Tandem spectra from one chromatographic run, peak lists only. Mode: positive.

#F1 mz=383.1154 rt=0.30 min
282.2977 [16],
297.2121 [14],
299.0727 [21],
324.1519 [14],
327.2416 [19],
337.2573 [26],
338.6993 [28],
339.3536 [24],
340.4113 [14],
355.2178 [27],
364.4276 [53],
365.2218 [100],
366.2115 [19],
373.6694 [19]

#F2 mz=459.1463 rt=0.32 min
244.1658 [7],
245.1555 [7],
339.1429 [8],
345.1397 [6],
359.1385 [12],
366.1350 [8],
384.1771 [10],
413.2064 [7],
415.2289 [8],
422.1550 [7],
440.1731 [61],
441.1493 [100],
442.2332 [11],
449.4993 [13]

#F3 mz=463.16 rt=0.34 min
186.0459 [2],
199.0226 [12],
215.0870 [8],
241.0714 [10],
243.0467 [4],
245.1333 [10],
337.1167 [100],
377.1987 [16],
427.1509 [3],
444.2071 [5],
445.1826 [8]

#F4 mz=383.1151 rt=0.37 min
196.2005 [25],
269.1397 [21],
312.2361 [20],
324.3610 [19],
326.1602 [19],
336.2039 [25],
337.2074 [56],
339.1371 [31],
355.2288 [45],
364.1909 [52],
365.1309 [100],
366.1712 [25],
367.2816 [24],
373.7623 [27]

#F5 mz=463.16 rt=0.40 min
185.9357 [2],
199.0899 [14],
215.0260 [9],
241.0710 [17],
243.1207 [6],
245.0035 [19],
337.1213 [100],
377.1680 [18],
391.2040 [2],
419.1977 [3],
427.1895 [4],
444.2705 [8],
445.2364 [13],
453.8214 [2]

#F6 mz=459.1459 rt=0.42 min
244.1164 [11],
339.1450 [13],
340.1231 [13],
345.1906 [11],
359.1558 [19],
366.0708 [20],
384.1144 [22],
385.1454 [13],
414.1926 [14],
440.1707 [100],
441.1363 [99],
442.1594 [15],
449.5342 [33],
450.4253 [15]

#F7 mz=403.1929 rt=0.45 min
127.9741 [28],
132.9846 [21],
144.9470 [8],
180.9914 [3],
220.1702 [4],
234.0764 [20],
235.1150 [5],
270.1365 [4],
290.1392 [4],
357.2671 [3],
366.9661 [5],
384.1766 [100],
385.1775 [55],
386.1710 [9]

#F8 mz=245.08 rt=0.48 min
85.9870 [100],
119.9798 [7],
130.1227 [10],
131.9760 [24],
140.1694 [6],
185.1153 [10],
199.2438 [35],
201.0763 [8],
215.7605 [6],
217.0120 [19],
226.2554 [28],
227.1288 [57],
227.9267 [12],
235.8910 [16]

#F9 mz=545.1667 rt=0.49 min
376.2162 [16],
425.2491 [14],
432.3528 [10],
472.2765 [10],
485.1648 [18],
499.3459 [11],
501.2231 [15],
507.3363 [13],
508.2126 [18],
509.2746 [20],
526.3311 [54],
527.2154 [100],
528.2041 [35],
536.3616 [15]

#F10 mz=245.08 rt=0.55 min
85.9799 [100],
113.0865 [7],
119.9494 [9],
129.0090 [8],
154.9283 [6],
155.9125 [6],
161.1653 [7],
185.0541 [18],
199.0891 [25],
216.9787 [43],
226.1894 [35],
227.0902 [66],
228.1884 [22],
235.7321 [13]

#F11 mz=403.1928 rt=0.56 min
127.9803 [25],
132.9327 [23],
144.9581 [7],
234.1174 [18],
235.1086 [4],
270.1788 [4],
285.2184 [4],
288.1786 [3],
290.1392 [4],
357.2197 [4],
367.1149 [4],
384.2056 [100],
385.1805 [52],
386.2156 [8]

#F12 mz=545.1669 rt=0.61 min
376.2081 [26],
425.2777 [14],
457.2693 [12],
485.1093 [20],
499.3235 [15],
500.3632 [15],
501.2034 [20],
507.2083 [18],
508.2433 [33],
509.2693 [16],
526.2984 [60],
527.2014 [100],
528.2389 [47],
536.0975 [29]

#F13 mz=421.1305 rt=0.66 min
132.9910 [8],
146.9481 [13],
293.0974 [16],
294.0891 [26],
321.0724 [100],
349.1634 [9],
375.1899 [16],
376.2747 [9],
377.2548 [13],
384.1992 [35],
385.2056 [11],
402.1588 [44],
403.1677 [29],
411.4837 [15]

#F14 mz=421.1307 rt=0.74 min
146.9981 [13],
293.1264 [18],
294.0893 [26],
321.2158 [100],
349.1510 [10],
375.2109 [19],
376.2491 [11],
377.1457 [11],
384.2115 [31],
385.1882 [12],
402.2289 [45],
403.1711 [29],
411.1335 [10],
411.8576 [21]

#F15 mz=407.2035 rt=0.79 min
245.1306 [15],
287.0702 [15],
294.1665 [20],
317.1357 [41],
346.9708 [71],
349.1837 [100],
361.1812 [22],
363.1577 [47],
371.1353 [15],
375.2626 [22],
388.3671 [45],
389.1695 [95],
390.1236 [17],
398.3622 [44]

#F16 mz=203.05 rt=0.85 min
69.9649 [22],
86.0378 [63],
113.0242 [5],
115.8748 [26],
129.0383 [21],
132.0228 [45],
142.9556 [55],
146.9092 [19],
156.9997 [64],
158.1620 [6],
161.0471 [11],
171.0341 [15],
175.1011 [13],
184.9498 [100]

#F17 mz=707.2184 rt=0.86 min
365.0213 [15],
506.9816 [29],
560.3111 [17],
579.5829 [21],
591.4760 [19],
607.3618 [15],
646.9836 [16],
662.3145 [19],
663.2839 [19],
675.4058 [23],
678.3593 [16],
688.2658 [93],
689.1680 [100],
690.0974 [17]

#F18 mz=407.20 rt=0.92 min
213.1216 [16],
294.0472 [22],
317.0628 [27],
347.0266 [45],
349.1925 [64],
361.2023 [21],
362.2261 [19],
363.0957 [29],
371.0794 [23],
375.2221 [19],
388.4109 [49],
389.1535 [100],
390.1437 [18],
398.3233 [45]

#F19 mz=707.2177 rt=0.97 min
507.2620 [30],
560.5079 [17],
591.3530 [17],
592.3000 [19],
647.0407 [20],
648.5134 [17],
660.9701 [13],
662.3781 [21],
663.2712 [31],
671.4915 [13],
679.3416 [15],
688.2670 [100],
689.2018 [68],
697.9115 [15]

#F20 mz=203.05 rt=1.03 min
69.9737 [5],
85.9678 [43],
112.9351 [12],
116.0038 [14],
129.0791 [17],
132.0129 [35],
142.8789 [45],
157.0676 [49],
166.8525 [7],
170.9853 [16],
174.1617 [6],
175.0801 [15],
184.9003 [100],
194.0333 [9]

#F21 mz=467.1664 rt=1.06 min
245.0735 [36],
305.0856 [27],
347.0591 [21],
353.1493 [19],
377.2630 [32],
407.1193 [24],
422.1571 [23],
423.1015 [19],
435.2799 [35],
448.2052 [100],
449.1830 [98],
450.1761 [18],
457.5074 [59],
458.4531 [25]

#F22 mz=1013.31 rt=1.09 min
509.1146 [26],
527.1855 [22],
671.1730 [38],
672.2470 [8],
689.1724 [60],
690.2678 [12],
833.2072 [45],
834.1694 [15],
851.1912 [86],
852.1683 [26],
893.2181 [7],
953.1803 [100],
954.1847 [36],
995.2009 [10]

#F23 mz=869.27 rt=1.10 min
526.2049 [12],
544.2363 [14],
672.2693 [10],
688.3042 [12],
689.3383 [9],
705.3695 [10],
706.1842 [42],
707.2810 [21],
807.3085 [12],
808.1302 [91],
809.1866 [26],
824.3540 [12],
850.2506 [100],
851.2656 [53]

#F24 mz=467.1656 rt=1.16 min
245.0068 [100],
305.0453 [24],
347.0495 [22],
353.1519 [14],
377.2852 [39],
407.0845 [22],
422.2082 [19],
423.1824 [12],
435.1949 [36],
448.1950 [76],
449.1658 [97],
450.2375 [16],
457.5105 [48],
458.3839 [24]

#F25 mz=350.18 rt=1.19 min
155.9981 [22],
186.9989 [24],
210.1237 [18],
230.0581 [26],
276.1919 [16],
288.1105 [19],
293.1620 [10],
304.1782 [11],
305.1668 [38],
306.1439 [38],
314.0751 [17],
331.2071 [61],
332.0951 [100],
340.9279 [27]

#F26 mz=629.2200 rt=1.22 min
305.1864 [16],
347.0938 [30],
467.1669 [47],
508.1734 [16],
509.0881 [70],
515.4224 [16],
569.2692 [93],
570.2489 [16],
584.2781 [15],
592.3290 [32],
610.2390 [100],
611.1902 [73],
612.3613 [21],
619.5049 [27]

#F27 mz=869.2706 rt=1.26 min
544.1249 [11],
672.0419 [12],
688.1594 [18],
689.1968 [16],
704.9809 [11],
706.0999 [54],
707.1822 [18],
807.4010 [11],
808.1335 [90],
809.1555 [35],
824.2888 [12],
832.3815 [9],
850.2762 [100],
851.3591 [52]

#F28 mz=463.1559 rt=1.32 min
147.0579 [12],
198.9729 [17],
215.1027 [11],
305.0186 [14],
317.0424 [14],
337.1202 [100],
338.1558 [21],
377.2051 [23],
419.2403 [16],
420.1823 [11],
445.1436 [52],
446.1257 [35],
454.4524 [26],
455.3732 [11]

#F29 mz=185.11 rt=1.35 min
70.0106 [6],
87.0393 [7],
110.9198 [21],
111.9644 [48],
123.0606 [55],
125.0601 [5],
139.0697 [13],
141.0068 [9],
142.0032 [7],
154.9941 [19],
157.1017 [65],
167.0147 [100],
168.1028 [89],
176.0351 [9]

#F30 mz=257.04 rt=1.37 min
87.9771 [18],
140.0325 [10],
183.2122 [12],
184.1498 [12],
196.2016 [10],
197.0541 [28],
211.0158 [17],
213.1624 [9],
224.2446 [8],
229.1281 [8],
238.1145 [15],
239.1025 [100],
240.1744 [24],
247.7932 [41]

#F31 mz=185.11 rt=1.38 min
69.9646 [7],
72.9941 [6],
97.0482 [6],
106.9247 [6],
112.0381 [80],
123.0577 [62],
138.9978 [13],
148.0913 [6],
149.1036 [10],
153.1792 [7],
154.9704 [6],
156.9453 [59],
166.9877 [100],
168.0794 [69]

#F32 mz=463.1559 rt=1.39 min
147.0659 [10],
199.0619 [17],
304.9988 [13],
317.1060 [15],
337.1690 [100],
338.1587 [16],
377.1811 [18],
419.1953 [15],
420.1959 [13],
427.1121 [12],
445.1646 [62],
446.0972 [40],
454.4748 [31],
455.3608 [13]

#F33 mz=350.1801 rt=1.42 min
155.9803 [21],
188.1071 [12],
230.0867 [29],
260.1720 [12],
276.1542 [18],
288.1997 [21],
290.0659 [13],
293.0856 [12],
305.0955 [43],
306.1028 [21],
313.1836 [11],
331.1084 [34],
332.0734 [100],
340.8304 [40]

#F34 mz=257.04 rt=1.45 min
88.0220 [16],
123.0337 [9],
172.9677 [10],
183.9593 [9],
196.1601 [8],
197.1524 [23],
199.1267 [10],
210.0846 [9],
211.1089 [14],
213.1070 [7],
238.2015 [33],
239.0804 [100],
240.1684 [32],
248.2293 [15]

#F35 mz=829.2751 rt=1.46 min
463.3898 [13],
629.1428 [76],
640.3339 [12],
652.3820 [23],
683.4547 [9],
713.3845 [15],
714.5103 [9],
729.3386 [18],
783.3096 [8],
784.3010 [29],
785.4376 [16],
796.1476 [8],
810.3198 [100],
811.3839 [55]

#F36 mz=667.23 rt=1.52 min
507.3056 [28],
535.2159 [25],
559.0273 [24],
560.1639 [95],
608.3658 [24],
609.9595 [46],
622.2512 [30],
623.2881 [32],
634.7499 [25],
635.4331 [53],
636.3688 [81],
648.2272 [100],
649.1905 [79],
650.1783 [50]

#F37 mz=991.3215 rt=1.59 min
828.0514 [9],
829.0037 [11],
862.0702 [13],
931.0946 [10],
941.1980 [11],
945.5061 [8],
946.3075 [35],
947.3052 [24],
954.2603 [9],
958.5715 [11],
959.4329 [13],
972.2289 [100],
973.3231 [46],
974.2982 [13]

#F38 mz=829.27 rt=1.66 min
555.2223 [13],
629.2040 [58],
652.3304 [24],
697.2768 [12],
723.2462 [14],
729.1974 [16],
768.3163 [10],
784.3402 [21],
785.4191 [19],
793.2242 [10],
796.2867 [15],
798.5355 [11],
810.2769 [100],
811.3246 [66]

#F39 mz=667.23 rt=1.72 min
507.3614 [25],
537.1653 [21],
551.3031 [19],
553.2628 [21],
560.2233 [76],
606.3488 [25],
622.2323 [24],
623.2795 [28],
624.1077 [18],
635.3461 [94],
636.3087 [59],
648.2603 [100],
649.2818 [95],
650.2070 [51]

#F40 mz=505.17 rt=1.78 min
283.0988 [16],
331.1785 [12],
375.3353 [16],
445.0671 [18],
451.2126 [9],
459.2345 [17],
461.1642 [16],
469.0823 [16],
473.2307 [13],
486.3715 [12],
487.1896 [100],
488.1355 [19],
495.6946 [17],
496.5829 [12]

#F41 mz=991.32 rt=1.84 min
833.2274 [16],
857.8370 [11],
875.0664 [10],
905.4508 [10],
910.1046 [14],
930.5157 [14],
931.1309 [10],
946.2733 [17],
947.3617 [23],
954.0265 [32],
955.3268 [10],
972.2166 [82],
973.2294 [100],
974.3258 [13]

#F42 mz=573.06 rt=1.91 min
232.9535 [11],
345.9336 [24],
443.1877 [11],
451.2176 [13],
459.2253 [12],
461.2745 [15],
513.0137 [11],
526.2896 [11],
528.3525 [10],
529.3591 [22],
536.1694 [11],
554.2494 [100],
555.2646 [82],
564.0309 [11]

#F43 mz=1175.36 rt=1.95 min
509.1292 [11],
527.1860 [6],
629.3040 [3],
671.1716 [22],
689.1953 [25],
791.2025 [5],
833.2113 [28],
851.2081 [49],
953.3094 [6],
995.2000 [38],
1013.2028 [70],
1055.2925 [10],
1115.2070 [100],
1157.1862 [8]

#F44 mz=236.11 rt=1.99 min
123.0850 [13],
164.9500 [23],
165.9612 [15],
175.0150 [12],
180.0572 [28],
189.9938 [63],
190.9561 [22],
192.1067 [44],
204.0801 [32],
206.1426 [35],
207.2233 [16],
208.1200 [70],
218.1360 [100],
221.1883 [10]

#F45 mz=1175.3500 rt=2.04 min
509.1544 [12],
527.1265 [5],
629.2419 [3],
671.1715 [21],
689.1766 [23],
791.2228 [6],
833.1788 [29],
851.2111 [51],
953.2227 [6],
995.1957 [38],
1013.1884 [70],
1055.2358 [9],
1115.1904 [100],
1157.2921 [9]

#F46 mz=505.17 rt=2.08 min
283.0696 [11],
331.0905 [15],
373.1036 [16],
375.2285 [26],
391.1928 [20],
417.2659 [10],
451.2231 [12],
459.1567 [13],
461.2397 [19],
469.1831 [16],
486.3488 [45],
487.2023 [100],
488.1561 [15],
496.0096 [38]

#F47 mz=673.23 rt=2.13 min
347.0505 [23],
348.0662 [22],
349.1378 [6],
493.1407 [4],
509.1354 [36],
510.1316 [100],
511.0999 [22],
612.3911 [4],
613.3796 [4],
628.3698 [3],
636.3062 [3],
654.3332 [11],
655.2306 [9],
656.2935 [3]

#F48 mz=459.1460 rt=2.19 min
244.1439 [15],
245.0493 [29],
248.1169 [14],
331.1483 [16],
371.1765 [21],
385.1012 [20],
402.1653 [16],
415.1555 [30],
424.2141 [16],
441.1739 [100],
442.1679 [100],
443.2069 [28],
450.2240 [32],
450.8962 [58]

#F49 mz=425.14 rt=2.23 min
262.0764 [28],
263.0859 [18],
296.1024 [21],
311.2117 [19],
325.1264 [37],
344.0970 [26],
365.0868 [53],
367.2122 [19],
392.2678 [32],
393.2432 [64],
406.1960 [78],
407.1472 [100],
408.1699 [18],
416.3374 [30]

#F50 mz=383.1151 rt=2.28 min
127.9974 [34],
163.0185 [20],
234.1057 [46],
252.0651 [28],
270.1269 [16],
309.1709 [15],
338.2173 [28],
340.1985 [17],
356.0937 [18],
356.8727 [16],
365.1658 [57],
366.1307 [100],
367.2522 [22],
374.8418 [44]

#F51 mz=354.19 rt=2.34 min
173.8796 [36],
224.9617 [22],
263.3122 [87],
264.0316 [62],
273.0670 [55],
282.1122 [17],
283.2017 [41],
310.0825 [29],
323.7781 [26],
335.3016 [57],
336.0916 [100],
337.1934 [20],
345.3495 [37],
347.7078 [17]

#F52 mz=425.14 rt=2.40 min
262.0825 [30],
263.1116 [23],
296.1024 [21],
311.1312 [21],
325.1396 [36],
344.0755 [26],
365.1401 [46],
366.9318 [27],
392.2826 [26],
393.2529 [68],
406.2471 [100],
407.1811 [99],
415.5069 [97],
416.4047 [37]

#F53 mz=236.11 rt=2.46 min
109.1158 [8],
111.0244 [11],
163.0529 [27],
165.9674 [14],
166.9913 [34],
176.9896 [15],
180.1445 [10],
188.9784 [8],
190.0754 [18],
192.0593 [42],
206.9230 [22],
208.1046 [27],
218.0904 [100],
227.0862 [28]

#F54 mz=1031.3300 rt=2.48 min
688.1418 [6],
705.1165 [7],
706.1875 [16],
707.2432 [8],
850.1222 [15],
851.1570 [8],
868.0573 [65],
869.2046 [22],
969.3347 [11],
970.1420 [100],
971.1388 [46],
972.3198 [9],
1012.2036 [44],
1013.2816 [24]

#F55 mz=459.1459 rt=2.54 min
176.9983 [16],
244.1797 [19],
245.0599 [34],
327.1253 [15],
331.1728 [16],
371.1730 [17],
385.1236 [23],
402.0922 [15],
415.1831 [29],
441.1357 [100],
442.1776 [90],
443.1842 [29],
450.5453 [74],
451.3899 [33]

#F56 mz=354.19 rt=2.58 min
173.9888 [16],
225.0220 [11],
254.9955 [15],
264.0305 [36],
271.8901 [55],
280.1320 [13],
282.0941 [12],
283.2216 [35],
308.0947 [15],
310.1027 [12],
335.3303 [36],
336.0948 [85],
337.1334 [17],
344.7292 [100]

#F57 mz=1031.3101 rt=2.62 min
705.1755 [9],
706.1179 [12],
707.2308 [8],
850.2332 [18],
851.3207 [9],
867.1569 [13],
868.1731 [46],
869.1144 [23],
969.3259 [19],
970.1904 [100],
971.1837 [48],
972.2318 [14],
1012.2504 [43],
1013.2668 [18]

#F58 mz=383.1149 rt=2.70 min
163.1120 [19],
234.1285 [23],
251.1380 [20],
252.0937 [100],
302.3485 [20],
327.2599 [20],
338.1812 [22],
340.1270 [22],
356.1436 [22],
365.4530 [52],
366.1877 [93],
367.2440 [22],
374.6518 [50],
375.2903 [25]

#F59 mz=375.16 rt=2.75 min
129.0270 [20],
243.0524 [17],
246.0676 [29],
260.1612 [15],
261.1535 [15],
275.1942 [16],
291.3414 [16],
314.1696 [16],
331.2405 [44],
356.1240 [39],
357.0961 [100],
358.0930 [26],
359.3214 [24],
365.9265 [30]

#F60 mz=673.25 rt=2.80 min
347.0535 [20],
348.1605 [23],
349.1249 [7],
493.1358 [8],
508.5035 [6],
509.1604 [34],
510.1489 [100],
511.1279 [25],
613.3271 [5],
635.2462 [3],
636.2556 [7],
654.2500 [20],
655.2505 [12],
663.0928 [4]

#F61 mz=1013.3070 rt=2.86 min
509.1345 [24],
527.2000 [20],
671.1796 [37],
672.1801 [9],
689.1896 [60],
690.2113 [15],
833.1914 [44],
834.1818 [16],
851.1953 [82],
852.2020 [29],
953.2144 [100],
954.1932 [37],
955.1876 [12],
995.1792 [10]

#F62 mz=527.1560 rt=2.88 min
185.0230 [3],
203.0596 [2],
305.1362 [2],
347.2061 [100],
348.1425 [11],
365.1829 [91],
366.1053 [11],
407.1289 [2],
467.1188 [48],
468.1109 [10],
509.1123 [18],
510.1146 [4]

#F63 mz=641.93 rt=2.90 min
460.9760 [22],
479.1180 [31],
521.0477 [27],
555.2703 [33],
581.1337 [23],
583.3096 [23],
595.2999 [31],
597.4582 [26],
598.2460 [23],
605.2408 [51],
623.2054 [71],
624.2402 [100],
625.2479 [27],
632.0348 [27]

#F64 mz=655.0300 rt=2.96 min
474.1682 [18],
509.1551 [19],
510.2411 [21],
540.9794 [21],
595.3234 [31],
596.3090 [21],
610.2964 [39],
611.3204 [24],
622.3728 [25],
636.2584 [100],
637.2559 [96],
638.3494 [30],
645.1358 [23],
646.5109 [20]

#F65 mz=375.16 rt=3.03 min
128.9734 [25],
228.1544 [19],
242.2274 [18],
243.1655 [12],
246.1731 [25],
285.1308 [20],
314.2148 [15],
315.0042 [13],
318.2295 [18],
331.1417 [42],
339.1860 [24],
356.1731 [40],
357.1924 [100],
358.2292 [23]

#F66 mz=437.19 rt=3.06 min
243.0013 [3],
272.0795 [3],
303.0675 [100],
338.9436 [3],
377.2477 [5],
393.1498 [10],
400.2605 [4],
401.2225 [4],
405.0996 [4],
407.1428 [9],
418.4207 [15],
419.2150 [23],
420.2612 [3],
428.3599 [6]

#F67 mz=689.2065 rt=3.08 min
347.1156 [26],
348.1179 [4],
365.1644 [26],
366.2762 [4],
467.1831 [4],
509.1665 [87],
510.1964 [20],
527.2136 [100],
528.1774 [26],
569.1417 [3],
629.1918 [69],
630.1766 [22],
671.1555 [12],
672.1480 [5]

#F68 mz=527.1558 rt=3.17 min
185.1010 [3],
203.1122 [2],
305.1398 [3],
346.6786 [3],
347.2907 [100],
348.1389 [12],
364.6782 [3],
365.2807 [97],
366.2079 [13],
407.1385 [3],
467.1294 [56],
468.1335 [11],
509.0965 [22],
510.1188 [5]

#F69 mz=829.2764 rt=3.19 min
629.1974 [22],
630.2017 [10],
653.3500 [16],
667.3066 [10],
671.2980 [13],
715.2857 [13],
748.8448 [11],
783.4498 [10],
785.4141 [28],
786.2533 [9],
797.4017 [22],
799.2542 [10],
811.2654 [100],
812.2845 [49]

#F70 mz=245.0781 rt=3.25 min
83.9409 [9],
129.0127 [54],
146.9180 [24],
157.0127 [16],
175.0634 [20],
183.0600 [7],
186.0138 [10],
187.1069 [18],
200.0842 [11],
211.1501 [11],
227.1395 [21],
228.0431 [76],
229.0442 [100],
236.7576 [13]

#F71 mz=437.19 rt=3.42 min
259.1313 [5],
303.0752 [100],
304.1875 [3],
377.1964 [4],
391.3163 [3],
393.2335 [13],
401.2167 [4],
405.1483 [5],
407.1433 [12],
418.3462 [12],
419.1750 [20],
420.1595 [4],
427.4570 [5],
428.4043 [4]

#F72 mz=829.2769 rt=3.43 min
630.2336 [17],
653.2587 [11],
668.4174 [20],
682.1343 [12],
683.2448 [8],
701.3701 [10],
739.6619 [11],
748.9109 [10],
767.3717 [10],
785.3207 [39],
794.2604 [10],
797.5409 [16],
811.3516 [100],
812.3297 [43]

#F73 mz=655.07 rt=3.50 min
436.2035 [11],
474.1055 [10],
507.0803 [11],
509.2144 [14],
510.2020 [18],
526.2456 [11],
595.2253 [19],
596.3071 [11],
610.2501 [21],
611.3182 [16],
622.3823 [15],
636.3021 [100],
637.2896 [30],
645.2613 [14]

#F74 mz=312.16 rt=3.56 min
183.1382 [9],
210.2197 [10],
215.1870 [9],
238.0658 [8],
241.0438 [11],
252.1423 [12],
266.1711 [23],
267.0784 [9],
267.9593 [12],
280.2328 [15],
284.0564 [22],
293.0630 [10],
294.0437 [100],
295.1462 [28]

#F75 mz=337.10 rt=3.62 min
173.0897 [12],
175.0737 [22],
216.9887 [22],
246.9701 [11],
257.0291 [34],
276.9905 [38],
291.2003 [13],
301.0833 [17],
305.1673 [10],
318.3242 [24],
319.1216 [100],
320.1519 [14],
327.8541 [61],
328.7788 [11]

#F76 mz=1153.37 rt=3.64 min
867.5996 [30],
910.1749 [30],
969.5612 [37],
990.7819 [33],
1007.6359 [28],
1039.6384 [42],
1046.2307 [51],
1072.2502 [62],
1079.3267 [47],
1081.5286 [28],
1107.8981 [37],
1117.3710 [28],
1124.8257 [31],
1134.9170 [100]

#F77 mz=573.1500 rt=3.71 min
233.0202 [13],
346.1226 [16],
451.2268 [16],
459.3126 [11],
461.1962 [13],
462.1544 [18],
509.2167 [11],
513.0490 [21],
528.3275 [20],
529.3198 [13],
537.0785 [12],
554.2034 [88],
555.1664 [100],
556.2056 [20]

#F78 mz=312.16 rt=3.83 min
213.0310 [18],
215.0301 [13],
240.0966 [13],
241.1717 [13],
252.1612 [13],
266.1386 [25],
268.2213 [30],
279.1924 [11],
280.1515 [16],
284.1940 [17],
293.2947 [19],
294.1061 [100],
295.2017 [37],
302.9387 [33]

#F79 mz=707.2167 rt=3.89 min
419.3123 [8],
463.3141 [7],
507.3816 [35],
545.3654 [5],
547.3306 [8],
591.2900 [14],
619.4418 [9],
647.1647 [8],
661.4706 [5],
663.2074 [22],
664.1625 [6],
675.4005 [100],
689.3031 [36],
690.2504 [15]

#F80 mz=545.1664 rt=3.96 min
375.1581 [34],
414.4875 [15],
415.1775 [38],
419.2940 [11],
457.2075 [35],
501.2431 [19],
503.3454 [12],
507.2570 [100],
509.2913 [16],
527.2157 [42],
528.2394 [62],
529.1646 [32],
536.6030 [15],
537.5001 [18]

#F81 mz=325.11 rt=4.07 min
166.0806 [18],
211.0453 [14],
212.0516 [15],
251.1248 [12],
252.0938 [10],
265.1187 [12],
279.1037 [49],
281.0920 [17],
287.1290 [50],
297.0979 [24],
306.3441 [12],
307.0485 [100],
308.1445 [18],
315.8581 [38]

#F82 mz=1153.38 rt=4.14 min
897.6815 [26],
909.6458 [21],
928.3839 [28],
952.7308 [21],
958.3600 [20],
1006.4135 [22],
1052.5270 [37],
1070.8169 [40],
1074.6490 [28],
1098.5730 [43],
1108.5779 [43],
1134.4574 [79],
1135.4540 [100],
1137.5908 [29]

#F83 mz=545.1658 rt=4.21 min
331.1131 [10],
349.2042 [10],
375.2385 [15],
417.2155 [14],
419.1917 [14],
432.2841 [12],
457.2787 [35],
501.2993 [19],
507.2846 [100],
508.3995 [17],
509.2279 [18],
527.1872 [67],
528.2759 [43],
536.5134 [20]

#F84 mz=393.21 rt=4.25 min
120.0078 [5],
260.9592 [8],
281.1722 [11],
309.2579 [13],
320.9554 [6],
331.1784 [6],
333.1776 [6],
349.0887 [37],
357.1806 [18],
361.1663 [11],
375.0690 [100],
376.2049 [25],
383.9978 [28],
384.7282 [8]

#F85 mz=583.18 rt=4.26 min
470.1190 [23],
495.2105 [23],
496.2306 [20],
507.3191 [23],
525.3141 [27],
538.1656 [24],
539.2429 [46],
546.5297 [22],
547.2881 [100],
548.3419 [41],
564.1486 [59],
565.1920 [81],
566.2942 [30],
574.1135 [24]

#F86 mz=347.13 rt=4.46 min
128.9751 [16],
147.0506 [13],
184.9812 [100],
248.9340 [16],
261.2101 [35],
287.1046 [18],
301.0925 [12],
303.1487 [30],
311.1823 [11],
317.0881 [14],
328.1778 [27],
329.1199 [73],
330.3124 [17],
337.9036 [33]

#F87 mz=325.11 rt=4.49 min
212.0812 [15],
226.1040 [16],
237.0450 [15],
251.0795 [14],
252.0190 [17],
267.0043 [14],
279.0840 [46],
281.1577 [24],
287.0820 [57],
293.2651 [17],
297.1237 [21],
307.0804 [100],
308.0764 [27],
316.3088 [27]

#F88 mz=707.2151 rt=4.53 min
419.1592 [9],
463.1997 [7],
481.2627 [7],
507.2939 [46],
547.3883 [14],
591.4081 [8],
619.3060 [11],
645.3755 [6],
663.2775 [16],
664.3502 [6],
675.4172 [100],
677.9042 [7],
689.2694 [34],
690.1807 [15]

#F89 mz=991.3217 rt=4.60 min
689.1478 [15],
829.0652 [20],
830.9009 [55],
858.4446 [17],
871.5983 [15],
872.9735 [16],
893.3529 [18],
929.1873 [14],
947.2920 [30],
948.3778 [22],
959.2828 [15],
960.5494 [15],
973.2266 [76],
974.3534 [100]

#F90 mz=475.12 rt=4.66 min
245.0957 [15],
262.1371 [19],
342.4227 [13],
343.1233 [22],
357.1245 [28],
395.0414 [20],
430.2154 [12],
431.1314 [13],
439.2097 [16],
456.1728 [100],
457.1661 [92],
458.2092 [17],
465.5026 [40],
466.3306 [18]

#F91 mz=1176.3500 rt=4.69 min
509.1732 [14],
671.2164 [26],
689.2134 [29],
690.2235 [11],
833.2073 [32],
834.1805 [16],
851.2335 [56],
852.2157 [29],
995.2205 [40],
996.2268 [25],
1013.2262 [73],
1014.2156 [48],
1115.2253 [100],
1116.2096 [78]

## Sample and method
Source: Aspergillus flavus + Ralstonia solanacearum
Instrument: LTQ FT
Preparation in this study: Cultures grown alone or side-by-side on agar medium; extracted with butanol or ACN:H2O (one with DMF:H2O:TFA); LTQ FT mass spectrometry.
Strain: K60-1
Extract: acetonitrile:water
Treatment: co-culture side-by-side
Data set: Peanut Pathogen Interactions
Tags: Peanuts, Interactions
Accession: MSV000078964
